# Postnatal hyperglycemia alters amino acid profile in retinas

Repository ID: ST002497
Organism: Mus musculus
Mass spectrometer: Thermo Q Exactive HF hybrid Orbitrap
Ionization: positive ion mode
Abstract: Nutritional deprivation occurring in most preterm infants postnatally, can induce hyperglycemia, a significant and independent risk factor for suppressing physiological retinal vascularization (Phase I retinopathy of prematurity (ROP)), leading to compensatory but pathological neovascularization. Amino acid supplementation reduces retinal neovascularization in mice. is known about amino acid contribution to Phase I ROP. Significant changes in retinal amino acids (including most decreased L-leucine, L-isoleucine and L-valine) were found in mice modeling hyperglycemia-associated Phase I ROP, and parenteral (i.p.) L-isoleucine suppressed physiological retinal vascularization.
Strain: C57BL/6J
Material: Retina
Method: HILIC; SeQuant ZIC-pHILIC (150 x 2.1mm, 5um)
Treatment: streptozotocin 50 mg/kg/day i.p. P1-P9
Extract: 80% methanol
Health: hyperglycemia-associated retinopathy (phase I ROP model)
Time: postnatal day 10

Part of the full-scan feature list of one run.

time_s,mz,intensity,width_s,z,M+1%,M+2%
179,224.019,2.3e5,12,-,-,-
179,497.343,2.1e5,21,-,-,-
179,369.351,2.0e5,20,-,-,-
179,229.076,2.0e5,12,-,-,-
179,360.977,1.9e5,32,-,-,-
179,225.258,1.6e5,14,-,-,-
179,168.039,1.5e5,10,-,-,-
179,131.081,1.2e5,10,-,-,-
179,468.308,1.0e5,14,-,-,-
179,189.046,9.9e4,10,-,-,-
179,239.031,9.6e4,17,-,-,-
179,132.011,9.5e4,8,-,-,-
179,188.164,9.0e4,10,-,-,-
179,518.321,7.8e4,18,-,-,-
179,408.241,6.7e4,6,-,-,-
179,461.618,6.6e4,10,-,-,-
179,97.065,6.2e4,28,-,-,-
179,520.332,6.0e4,11,-,-,-
179,202.100,5.6e4,6,-,-,-
179,353.426,5.3e4,8,-,-,-
179,133.842,4.2e4,12,-,-,-
179,157.078,4.1e4,10,-,-,-
179,287.153,3.8e4,7,-,-,-
181,233.110,4.0e5,18,-,-,-
181,279.133,3.5e5,13,1,23,-
181,172.146,2.8e5,12,-,-,-
181,383.301,2.5e5,8,-,-,-
181,220.144,2.3e5,12,-,-,-
181,158.074,1.7e5,10,-,-,-
181,476.306,1.5e5,12,-,-,-
181,192.101,1.5e5,12,-,-,-
181,147.095,1.5e5,10,-,-,-
181,257.106,1.3e5,10,-,-,-
181,295.056,8.8e4,10,-,-,-
181,245.143,8.5e4,7,-,-,-
181,259.982,8.3e4,31,-,-,-
181,270.112,7.7e4,17,-,-,-
181,123.081,7.4e4,23,-,-,-
181,227.175,7.1e4,19,-,-,-
181,145.133,6.9e4,8,-,-,-
181,362.988,5.5e4,15,-,-,-
181,227.164,4.8e4,11,-,-,-
181,72.045,4.5e4,23,-,-,-
182,370.294,2.3e5,14,1,30,-
182,281.044,1.4e5,14,-,-,-
182,200.085,1.1e5,12,-,-,-
182,234.149,1.0e5,12,-,-,-
182,199.144,5.8e4,15,-,-,-
182,360.060,5.7e4,8,-,-,-
182,165.091,5.5e4,8,-,-,-
182,241.190,5.2e4,12,-,-,-
182,248.074,5.0e4,11,-,-,-
182,165.010,4.9e4,10,-,-,-
182,99.081,4.1e4,15,-,-,-
183,124.087,3.3e5,74,-,-,-
183,183.101,3.2e5,11,-,-,-
183,218.138,1.8e5,11,-,-,-
183,237.123,1.7e5,11,-,-,-
183,267.180,1.7e5,20,-,-,-
183,208.133,1.5e5,11,-,-,-
183,254.094,1.2e5,12,-,-,-
183,224.091,9.4e4,11,-,-,-
183,155.106,8.8e4,24,-,-,-
183,376.189,8.0e4,8,-,-,-
183,195.112,7.8e4,11,-,-,-
183,272.149,7.4e4,11,-,-,-
183,217.154,6.5e4,10,-,-,-
183,269.174,5.6e4,14,-,-,-
183,366.187,5.2e4,12,-,-,-
183,286.143,4.0e4,11,-,-,-
185,282.072,3.2e5,12,-,-,-
185,340.232,3.0e5,10,1,14,-
185,224.083,2.6e5,12,-,-,-
185,226.180,2.0e5,10,-,-,-
185,432.280,2.0e5,11,1,20,-
185,305.152,1.9e5,10,-,-,-
185,228.105,1.8e5,8,-,-,-
185,323.206,1.6e5,10,-,-,-
185,217.118,1.4e5,10,-,-,-
185,207.113,1.1e5,10,-,-,-
185,256.201,8.4e4,10,-,-,-
185,226.080,7.9e4,12,-,-,-
185,253.046,7.0e4,11,-,-,-
185,176.070,6.0e4,11,-,-,-
185,227.138,5.9e4,12,-,-,-
185,278.038,5.5e4,8,-,-,-
185,165.102,4.6e4,12,-,-,-
185,261.977,4.5e4,11,-,-,-
185,303.216,4.4e4,95,-,-,-
186,253.979,3.4e5,33,-,-,-
186,211.123,1.7e5,12,-,-,-
186,231.116,7.8e4,11,-,-,-
186,368.279,7.2e4,12,-,-,-
186,279.170,6.2e4,9,-,-,-
186,115.087,5.1e4,14,-,-,-
186,414.321,4.1e4,10,-,-,-
186,237.014,4.0e4,7,-,-,-
186,182.117,3.7e4,19,-,-,-
186,146.117,3.4e4,10,-,-,-
186,284.206,3.2e4,8,-,-,-
